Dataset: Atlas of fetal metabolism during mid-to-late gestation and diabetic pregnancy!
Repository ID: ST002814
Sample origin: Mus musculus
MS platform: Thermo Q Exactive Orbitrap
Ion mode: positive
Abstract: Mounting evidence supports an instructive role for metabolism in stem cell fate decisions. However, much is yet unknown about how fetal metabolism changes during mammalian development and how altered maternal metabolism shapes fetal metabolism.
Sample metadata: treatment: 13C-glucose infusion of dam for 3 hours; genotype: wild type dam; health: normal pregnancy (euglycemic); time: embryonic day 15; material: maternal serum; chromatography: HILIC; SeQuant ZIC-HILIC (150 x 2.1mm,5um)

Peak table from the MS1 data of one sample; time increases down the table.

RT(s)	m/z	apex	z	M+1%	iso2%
1233	139.0750	4.1e3	-	-	-
1236	297.9589	4.8e4	-	-	-
1236	198.1485	4.6e3	-	-	-
1236	101.0598	4.5e3	-	-	-
1236	198.1117	4.2e3	-	-	-
1236	284.2936	4.1e3	-	-	-
1240	212.0519	1.5e4	-	-	-
1240	95.0606	4.2e3	-	-	-
1240	294.0546	3.9e3	-	-	-
1247	212.1738	2.6e4	-	-	-
1247	139.0498	7.6e3	-	-	-
1247	353.9339	6.1e3	-	-	-
1247	171.0883	5.0e3	-	-	-
1247	376.9365	4.7e3	-	-	-
1247	213.1842	4.0e3	-	-	-
1247	117.0909	3.8e3	-	-	-
1247	567.9791	3.6e3	-	-	-
1251	212.0581	3.1e4	-	-	-
1251	162.0701	1.4e4	-	-	-
1251	454.8671	8.7e3	-	-	-
1251	223.9791	7.5e3	-	-	-
1251	572.8241	7.3e3	-	-	-
1251	394.9665	4.9e3	-	-	-
1251	220.1768	4.8e3	-	-	-
1251	221.9788	4.4e3	-	-	-
1251	215.1568	4.1e3	-	-	-
1251	262.1229	3.7e3	-	-	-
1254	212.1290	4.0e4	-	-	-
1254	235.9768	7.2e3	-	-	-
1254	300.2002	4.7e3	-	-	-
1254	225.1220	4.2e3	-	-	-
1258	215.0154	1.5e4	-	-	-
1258	271.1422	1.1e4	-	-	-
1258	338.8932	6.1e3	-	-	-
1258	176.1275	4.2e3	-	-	-
1258	328.9088	4.0e3	-	-	-
1258	200.1638	3.6e3	-	-	-
1261	212.0678	6.6e3	-	-	-
1261	412.8857	5.3e3	-	-	-
1261	172.1690	4.7e3	-	-	-
